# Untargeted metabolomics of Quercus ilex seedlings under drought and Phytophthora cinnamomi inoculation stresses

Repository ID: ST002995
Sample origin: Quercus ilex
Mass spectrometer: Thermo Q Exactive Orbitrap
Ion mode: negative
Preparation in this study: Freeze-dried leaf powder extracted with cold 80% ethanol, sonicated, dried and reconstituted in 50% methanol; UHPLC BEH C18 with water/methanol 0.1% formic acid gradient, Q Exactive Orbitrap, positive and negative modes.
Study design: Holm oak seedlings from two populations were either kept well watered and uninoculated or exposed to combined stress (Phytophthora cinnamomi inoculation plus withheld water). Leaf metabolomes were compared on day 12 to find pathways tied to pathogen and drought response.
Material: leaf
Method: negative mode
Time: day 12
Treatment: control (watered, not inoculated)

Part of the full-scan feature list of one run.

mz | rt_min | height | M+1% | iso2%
611.283 | 10.25 | 2.2e6 | 31 | -
549.283 | 10.25 | 1.8e6 | 25 | 26
471.347 | 10.25 | 1.6e6 | 29 | -
539.335 | 10.25 | 1.3e6 | 29 | -
517.352 | 10.25 | 1.0e6 | 25 | -
112.982 | 10.26 | 3.6e6 | - | -
553.262 | 10.26 | 2.3e6 | 27 | -
485.275 | 10.27 | 4.3e6 | 28 | 5
299.259 | 10.27 | 3.7e6 | 18 | -
102.957 | 10.27 | 1.1e6 | - | -
377.161 | 10.28 | 1.5e6 | 15 | -
899.464 | 10.28 | 1.4e6 | 58 | 18
78.959 | 10.29 | 2.0e6 | - | -
112.420 | 10.29 | 1.2e6 | - | -
113.556 | 10.29 | 1.2e6 | - | -
248.581 | 10.29 | 9.3e5 | - | -
478.390 | 10.30 | 1.7e6 | 32 | -
102.957 | 10.30 | 1.4e6 | - | -
112.981 | 10.31 | 3.6e6 | - | -
89.024 | 10.31 | 1.1e6 | - | -
115.920 | 10.32 | 5.8e6 | - | -
723.380 | 10.32 | 4.1e6 | 37 | 9
564.330 | 10.32 | 2.0e6 | 29 | -
791.368 | 10.32 | 1.0e6 | 40 | -
112.982 | 10.33 | 3.4e6 | - | -
431.220 | 10.33 | 8.3e5 | 27 | -
577.268 | 10.34 | 2.6e6 | 31 | 6
476.278 | 10.34 | 1.7e6 | 23 | -
248.080 | 10.34 | 3.2e6 | - | -
393.171 | 10.35 | 7.2e6 | 22 | 5
379.155 | 10.35 | 1.5e6 | 24 | -
112.418 | 10.35 | 1.0e6 | - | -
461.159 | 10.35 | 2.3e6 | 26 | -
529.146 | 10.35 | 1.1e6 | 26 | -
279.163 | 10.36 | 1.5e6 | 14 | -
519.368 | 10.36 | 1.6e6 | 29 | -
131.944 | 10.37 | 2.1e6 | - | -
587.356 | 10.37 | 1.4e6 | 32 | -
113.024 | 10.37 | 8.6e5 | - | -
102.957 | 10.38 | 1.4e6 | - | -
593.273 | 10.38 | 1.2e6 | 27 | -
112.982 | 10.39 | 3.7e6 | - | -
629.315 | 10.39 | 2.1e6 | 39 | 7
110.976 | 10.40 | 6.7e6 | - | -
112.982 | 10.40 | 4.7e6 | - | -
175.025 | 10.40 | 2.2e6 | 7 | -
883.469 | 10.40 | 2.1e6 | 46 | 12
78.959 | 10.40 | 1.9e6 | - | -
112.419 | 10.40 | 9.5e5 | - | -
699.380 | 10.41 | 7.0e6 | 35 | 10
564.330 | 10.41 | 2.7e6 | 24 | 6
767.368 | 10.41 | 1.7e6 | 39 | 13
113.556 | 10.41 | 1.0e6 | - | -
421.187 | 10.42 | 1.0e6 | 20 | -
110.976 | 10.43 | 6.1e6 | - | -
476.278 | 10.43 | 2.3e6 | 27 | -
113.556 | 10.43 | 1.1e6 | - | -
431.220 | 10.43 | 9.2e5 | 21 | -
1013.569 | 10.44 | 8.9e5 | 58 | 24
767.422 | 10.47 | 9.6e5 | 39 | -
629.315 | 10.47 | 1.9e6 | 32 | -
379.155 | 10.47 | 1.3e6 | - | -
101.934 | 10.48 | 4.1e6 | - | -
505.302 | 10.49 | 1.8e6 | 28 | -
725.396 | 10.49 | 1.4e6 | 35 | -
487.291 | 10.49 | 8.6e5 | 28 | -
699.380 | 10.50 | 7.7e6 | 35 | 9
767.368 | 10.50 | 2.1e6 | 36 | 12
519.368 | 10.50 | 9.3e5 | 33 | -
587.356 | 10.50 | 9.3e5 | 33 | -
339.199 | 10.50 | 5.3e6 | 24 | 5
397.226 | 10.50 | 4.4e6 | 19 | 4
421.226 | 10.50 | 2.2e6 | 23 | -
113.556 | 10.50 | 1.1e6 | - | -
112.419 | 10.50 | 1.1e6 | - | -
144.923 | 10.52 | 4.0e6 | - | -
102.957 | 10.52 | 1.4e6 | - | -
112.982 | 10.54 | 3.5e6 | - | -
110.976 | 10.55 | 6.6e6 | - | -
78.959 | 10.55 | 2.0e6 | - | -
851.516 | 10.55 | 3.5e6 | 52 | 15
102.957 | 10.55 | 1.4e6 | - | -
919.503 | 10.55 | 9.3e5 | 45 | 17
112.982 | 10.56 | 3.8e6 | - | -
537.327 | 10.56 | 2.0e6 | 31 | 7
441.252 | 10.56 | 2.0e6 | 27 | -
113.557 | 10.57 | 9.8e5 | - | -
725.396 | 10.57 | 1.1e6 | 40 | -
566.346 | 10.58 | 6.8e6 | 32 | 7
634.333 | 10.58 | 1.4e6 | 34 | -
885.485 | 10.58 | 9.7e5 | 56 | 16
478.293 | 10.59 | 1.1e6 | 27 | -
540.330 | 10.59 | 6.7e6 | 32 | 7
78.959 | 10.59 | 1.9e6 | - | -
608.318 | 10.59 | 1.4e6 | 29 | -
113.556 | 10.60 | 1.1e6 | - | -
505.302 | 10.60 | 9.4e5 | 28 | -
452.278 | 10.60 | 1.8e6 | 21 | -
485.278 | 10.60 | 1.2e6 | 23 | -
523.340 | 10.62 | 6.1e6 | 35 | 7
591.327 | 10.62 | 2.7e6 | 36 | 7
112.419 | 10.62 | 9.9e5 | - | -
110.976 | 10.62 | 6.5e6 | - | -
501.358 | 10.62 | 4.6e6 | 32 | -
659.315 | 10.62 | 8.6e5 | 34 | -
78.959 | 10.63 | 2.1e6 | - | -
563.343 | 10.64 | 3.5e6 | 31 | 9
537.327 | 10.64 | 3.1e6 | 33 | 9
102.957 | 10.65 | 1.4e6 | - | -
110.976 | 10.66 | 6.2e6 | - | -
463.291 | 10.66 | 9.1e5 | 27 | -
566.346 | 10.66 | 5.6e6 | 30 | 5
634.333 | 10.66 | 1.1e6 | 28 | -
112.982 | 10.68 | 3.5e6 | - | -
102.957 | 10.68 | 1.5e6 | - | -
271.228 | 10.68 | 1.4e6 | 23 | -
112.420 | 10.68 | 1.2e6 | - | -
113.555 | 10.68 | 1.2e6 | - | -
393.171 | 10.69 | 2.5e6 | 19 | -
99.926 | 10.69 | 1.2e6 | - | -
461.159 | 10.69 | 9.6e5 | 29 | -
326.187 | 10.69 | 4.7e6 | 13 | 5
112.982 | 10.69 | 3.9e6 | - | -
327.180 | 10.69 | 9.4e5 | 27 | -
563.343 | 10.71 | 2.1e6 | 32 | 8
523.340 | 10.71 | 1.1e6 | 44 | -
591.327 | 10.71 | 8.8e5 | 35 | -
723.432 | 10.72 | 1.8e6 | 42 | 14
455.353 | 10.72 | 1.1e6 | 32 | -
549.244 | 10.73 | 1.3e6 | 24 | -
361.166 | 10.74 | 1.4e6 | 17 | -
110.976 | 10.74 | 6.0e6 | - | -
102.957 | 10.76 | 1.3e6 | - | -
113.555 | 10.76 | 9.9e5 | - | -
112.420 | 10.76 | 9.6e5 | - | -
78.959 | 10.76 | 2.0e6 | - | -
112.991 | 10.78 | 2.4e6 | - | -
112.982 | 10.79 | 3.9e6 | - | -
112.982 | 10.80 | 3.8e6 | - | -
110.976 | 10.81 | 6.3e6 | - | -
113.557 | 10.81 | 8.6e5 | - | -
507.272 | 10.81 | 1.1e6 | 31 | -
112.982 | 10.82 | 3.7e6 | - | -
110.976 | 10.85 | 5.5e6 | - | -
112.982 | 10.86 | 3.1e6 | - | -
102.957 | 10.86 | 1.4e6 | - | -
78.959 | 10.87 | 2.1e6 | - | -
266.919 | 10.87 | 1.2e6 | 16 | -
353.215 | 10.88 | 1.8e6 | 28 | 7
113.555 | 10.88 | 1.1e6 | - | -
112.419 | 10.88 | 1.1e6 | - | -
481.257 | 10.89 | 7.5e6 | 27 | 5
555.284 | 10.89 | 3.9e6 | 32 | 4
549.244 | 10.89 | 1.2e6 | 24 | -
455.250 | 10.91 | 1.2e6 | 31 | -
113.556 | 10.92 | 8.7e5 | - | -
144.923 | 10.92 | 5.0e6 | 2 | -
112.982 | 10.92 | 3.0e6 | - | -
102.932 | 10.94 | 1.1e6 | - | -
113.555 | 10.94 | 9.4e5 | - | -
483.272 | 10.95 | 1.9e6 | 29 | -
113.556 | 10.96 | 1.0e6 | - | -
112.419 | 10.96 | 1.0e6 | - | -
78.959 | 10.97 | 2.2e6 | - | -
98.939 | 10.97 | 1.2e6 | - | -
112.982 | 10.97 | 3.1e6 | - | -
102.957 | 10.97 | 1.3e6 | - | -
144.923 | 10.98 | 4.8e6 | - | -
112.420 | 10.98 | 9.6e5 | - | -
78.959 | 11.01 | 2.1e6 | - | -
555.284 | 11.03 | 4.2e6 | 28 | 6
669.578 | 11.03 | 2.7e6 | 41 | 10
755.524 | 11.03 | 1.4e6 | 46 | 19
110.976 | 11.03 | 5.2e6 | - | -
737.565 | 11.03 | 2.7e6 | 52 | 13
78.959 | 11.03 | 2.0e6 | - | -
112.982 | 11.04 | 3.5e6 | - | -
78.959 | 11.05 | 2.2e6 | - | -
110.976 | 11.06 | 4.8e6 | - | -
377.272 | 11.07 | 4.9e6 | 22 | 4
407.187 | 11.07 | 9.6e5 | 23 | -
337.205 | 11.08 | 4.1e6 | 16 | -
571.288 | 11.08 | 1.5e6 | 33 | -
110.976 | 11.10 | 4.9e6 | - | -
459.327 | 11.10 | 1.4e6 | 31 | -
112.982 | 11.11 | 2.8e6 | - | -
835.521 | 11.11 | 1.0e6 | 45 | -
112.419 | 11.13 | 9.2e5 | - | -
483.272 | 11.14 | 1.3e6 | 23 | -
367.231 | 11.14 | 8.4e5 | 30 | -
116.928 | 11.14 | 5.7e6 | - | -
78.959 | 11.14 | 2.2e6 | - | -
113.555 | 11.18 | 8.5e5 | - | -
78.959 | 11.18 | 2.3e6 | - | -
113.989 | 11.20 | 8.1e6 | - | -
581.300 | 11.20 | 8.5e5 | 39 | -
112.982 | 11.21 | 2.7e6 | - | -
78.959 | 11.21 | 2.0e6 | - | -
102.957 | 11.22 | 1.3e6 | - | -
113.556 | 11.23 | 8.4e5 | - | -
112.982 | 11.25 | 2.8e6 | - | -
391.288 | 11.25 | 2.2e6 | 27 | -
381.231 | 11.28 | 1.9e6 | 20 | -
78.959 | 11.28 | 2.3e6 | - | -
113.556 | 11.29 | 8.8e5 | - | -
112.419 | 11.29 | 8.4e5 | - | -
509.288 | 11.30 | 7.0e6 | 27 | 5
577.275 | 11.30 | 1.0e6 | 31 | -
459.326 | 11.30 | 8.7e5 | 37 | -
112.982 | 11.31 | 2.6e6 | - | -
116.928 | 11.32 | 4.6e6 | - | -
656.884 | 11.35 | 1.8e6 | - | -
112.981 | 11.38 | 2.8e6 | - | -
78.959 | 11.40 | 2.6e6 | - | -
425.257 | 11.40 | 9.2e5 | 20 | -
505.332 | 11.41 | 1.2e6 | 39 | -
573.319 | 11.41 | 1.1e6 | 39 | -
362.941 | 11.42 | 1.8e6 | - | -
78.959 | 11.43 | 2.3e6 | - | -
116.928 | 11.43 | 4.2e6 | - | -
116.928 | 11.46 | 4.1e6 | - | -
78.959 | 11.50 | 2.5e6 | - | -
459.326 | 11.50 | 8.5e5 | 38 | -
112.982 | 11.52 | 2.4e6 | - | -
78.959 | 11.56 | 2.8e6 | - | -
112.981 | 11.57 | 2.6e6 | - | -
786.842 | 11.58 | 8.5e5 | 20 | -
78.959 | 11.59 | 2.8e6 | - | -
112.981 | 11.59 | 2.6e6 | - | -
449.312 | 11.60 | 1.0e6 | 28 | -
112.982 | 11.65 | 2.5e6 | - | -
112.982 | 11.70 | 2.5e6 | - | -
724.872 | 11.70 | 1.1e6 | - | -
520.909 | 11.73 | 4.6e6 | - | -
452.922 | 11.74 | 6.8e6 | - | -
321.210 | 11.75 | 1.8e6 | 17 | -
718.855 | 11.77 | 1.3e6 | - | -
294.953 | 11.78 | 1.8e6 | - | -
78.959 | 11.83 | 3.1e6 | - | -
112.982 | 11.83 | 2.7e6 | - | -
78.959 | 11.85 | 3.2e6 | - | -
110.976 | 11.86 | 4.6e6 | - | -
721.571 | 11.86 | 1.1e6 | 38 | -
653.583 | 11.87 | 9.6e5 | 56 | -
588.897 | 11.92 | 3.0e6 | - | -
112.419 | 11.93 | 8.7e5 | - | -
110.976 | 11.95 | 4.6e6 | - | -
78.959 | 11.95 | 3.1e6 | - | -
491.359 | 11.97 | 3.3e6 | 36 | -
559.346 | 11.97 | 1.2e6 | 37 | -
650.867 | 11.98 | 2.0e6 | - | -
112.982 | 11.98 | 2.9e6 | - | -
113.556 | 11.98 | 8.9e5 | - | -
78.959 | 12.00 | 3.4e6 | - | -
110.976 | 12.01 | 4.9e6 | - | -
112.419 | 12.03 | 8.6e5 | - | -
112.982 | 12.04 | 2.7e6 | - | -
78.959 | 12.06 | 3.4e6 | - | -
317.951 | 12.07 | 1.2e6 | - | -
385.938 | 12.07 | 8.3e5 | - | -
110.976 | 12.08 | 4.9e6 | - | -
78.959 | 12.08 | 3.3e6 | - | -
112.982 | 12.10 | 3.0e6 | - | -
112.419 | 12.10 | 8.6e5 | - | -
115.920 | 12.14 | 3.8e6 | - | -
519.405 | 12.14 | 2.2e6 | 36 | -
473.399 | 12.14 | 1.4e6 | 33 | -
112.982 | 12.15 | 2.7e6 | - | -
112.982 | 12.16 | 2.9e6 | - | -
110.976 | 12.17 | 5.2e6 | - | -
110.976 | 12.19 | 5.2e6 | - | -
582.880 | 12.19 | 2.9e6 | - | -
113.556 | 12.22 | 8.9e5 | - | -
112.419 | 12.22 | 8.6e5 | - | -
112.982 | 12.23 | 2.8e6 | - | -
78.959 | 12.25 | 3.5e6 | - | -
378.918 | 12.25 | 7.2e6 | - | -
446.905 | 12.25 | 5.0e6 | - | -
514.892 | 12.25 | 4.0e6 | - | -
113.989 | 12.26 | 8.0e6 | - | -
110.976 | 12.27 | 5.5e6 | - | -
78.959 | 12.29 | 3.6e6 | - | -
112.982 | 12.31 | 3.0e6 | - | -
113.989 | 12.34 | 7.9e6 | - | -
113.556 | 12.35 | 1.0e6 | - | -
112.420 | 12.35 | 1.0e6 | - | -
112.982 | 12.36 | 3.0e6 | - | -
78.959 | 12.38 | 3.6e6 | - | -
110.976 | 12.40 | 5.6e6 | - | -
112.982 | 12.43 | 2.8e6 | - | -
113.555 | 12.44 | 9.2e5 | - | -
110.976 | 12.45 | 6.1e6 | - | -
112.982 | 12.49 | 3.0e6 | - | -
112.419 | 12.49 | 1.0e6 | - | -
112.421 | 12.50 | 9.1e5 | - | -
115.920 | 12.51 | 3.1e6 | - | -
78.959 | 12.53 | 4.0e6 | - | -
113.555 | 12.53 | 1.1e6 | - | -
112.420 | 12.53 | 1.1e6 | - | -
112.981 | 12.55 | 3.3e6 | - | -
110.976 | 12.56 | 6.3e6 | - | -
112.982 | 12.56 | 3.2e6 | - | -
110.976 | 12.59 | 6.4e6 | - | -
746.802 | 12.59 | 9.3e5 | - | -
115.920 | 12.60 | 3.2e6 | - | -
78.959 | 12.61 | 3.8e6 | - | -
110.976 | 12.61 | 6.5e6 | - | -
113.556 | 12.64 | 1.0e6 | - | -
112.420 | 12.64 | 9.8e5 | - | -
616.845 | 12.66 | 9.4e5 | - | -
458.888 | 12.67 | 3.9e6 | - | -
588.847 | 12.67 | 1.3e6 | - | -
610.827 | 12.67 | 8.7e5 | - | -
110.976 | 12.68 | 6.8e6 | - | -
112.982 | 12.68 | 3.2e6 | - | -
594.864 | 12.68 | 1.2e6 | - | -
99.006 | 12.69 | 1.3e6 | - | -
112.418 | 12.69 | 9.1e5 | - | -
112.982 | 12.71 | 3.5e6 | - | -
115.920 | 12.72 | 2.8e6 | - | -
112.419 | 12.72 | 1.0e6 | - | -
110.976 | 12.73 | 7.3e6 | - | -
526.876 | 12.75 | 2.4e6 | - | -
113.556 | 12.75 | 1.1e6 | - | -
112.419 | 12.75 | 1.1e6 | - | -
78.959 | 12.77 | 4.3e6 | - | -
181.976 | 12.77 | 9.9e5 | - | -
226.966 | 12.79 | 3.7e6 | 13 | -
78.959 | 12.80 | 4.1e6 | - | -
102.957 | 12.80 | 1.5e6 | - | -
600.829 | 12.80 | 9.1e5 | - | -
110.976 | 12.81 | 7.2e6 | - | -
112.982 | 12.82 | 3.3e6 | - | -
112.419 | 12.82 | 1.0e6 | - | -
532.841 | 12.82 | 1.0e6 | - | -
464.854 | 12.82 | 9.7e5 | - | -
186.939 | 12.83 | 9.7e5 | - | -
112.982 | 12.83 | 3.4e6 | - | -
113.555 | 12.88 | 1.2e6 | - | -
112.420 | 12.88 | 1.2e6 | - | -
678.815 | 12.89 | 1.0e6 | - | -
374.885 | 12.89 | 1.7e6 | - | -
390.901 | 12.90 | 5.5e6 | 7 | -
112.981 | 12.90 | 3.5e6 | - | -
442.872 | 12.90 | 1.3e6 | - | -
112.419 | 12.90 | 8.6e5 | - | -
112.982 | 12.91 | 4.0e6 | - | -
78.959 | 12.92 | 4.2e6 | - | -
306.898 | 12.92 | 1.0e6 | - | -
112.419 | 12.92 | 1.0e6 | - | -
113.556 | 12.92 | 9.5e5 | - | -
527.446 | 12.93 | 2.7e6 | 45 | 9
300.932 | 12.94 | 3.1e6 | - | -
130.944 | 12.96 | 8.1e6 | - | -
520.859 | 12.96 | 2.0e6 | 9 | -
110.976 | 12.97 | 7.9e6 | - | -
112.982 | 12.97 | 3.3e6 | - | -
352.903 | 12.97 | 1.8e6 | - | -
284.916 | 12.98 | 3.1e6 | - | -
112.420 | 13.01 | 1.0e6 | - | -
78.959 | 13.01 | 4.7e6 | - | -
260.916 | 13.01 | 1.1e6 | - | -
115.920 | 13.03 | 2.7e6 | - | -
452.871 | 13.03 | 2.9e6 | - | -
129.976 | 13.03 | 1.4e6 | - | -
192.929 | 13.04 | 1.0e6 | - | -
644.850 | 13.05 | 9.6e5 | 15 | -
390.850 | 13.05 | 1.2e6 | - | -
113.556 | 13.07 | 1.1e6 | - | -
112.420 | 13.07 | 1.0e6 | - | -
526.824 | 13.07 | 9.7e5 | - | -
78.959 | 13.07 | 4.7e6 | - | -
384.884 | 13.07 | 4.3e6 | 7 | -
576.863 | 13.07 | 1.5e6 | - | -
458.837 | 13.08 | 1.1e6 | - | -
582.830 | 13.08 | 8.9e5 | - | -
508.875 | 13.08 | 2.1e6 | 10 | -
362.902 | 13.08 | 1.1e6 | - | -
514.842 | 13.09 | 1.2e6 | - | -
78.959 | 13.10 | 4.9e6 | - | -
368.868 | 13.10 | 1.1e6 | - | -
178.949 | 13.10 | 9.9e5 | - | -
316.896 | 13.10 | 5.2e6 | 5 | -
160.976 | 13.10 | 2.8e6 | - | -
440.888 | 13.10 | 2.6e6 | - | -
446.854 | 13.10 | 1.6e6 | - | -
372.901 | 13.11 | 2.7e6 | - | -
378.867 | 13.11 | 1.4e6 | - | -
248.909 | 13.11 | 6.7e6 | - | -
304.914 | 13.11 | 4.1e6 | 7 | -
134.865 | 13.11 | 8.5e5 | - | -
402.884 | 13.12 | 1.6e6 | 9 | 47
204.030 | 13.12 | 8.8e5 | - | -
310.880 | 13.13 | 1.4e6 | - | -
294.914 | 13.13 | 2.9e6 | - | -
266.910 | 13.13 | 1.6e6 | - | -
132.868 | 13.14 | 1.5e6 | - | -
334.897 | 13.14 | 1.3e6 | - | -
340.863 | 13.14 | 8.4e5 | - | -
78.959 | 13.15 | 5.8e6 | - | -
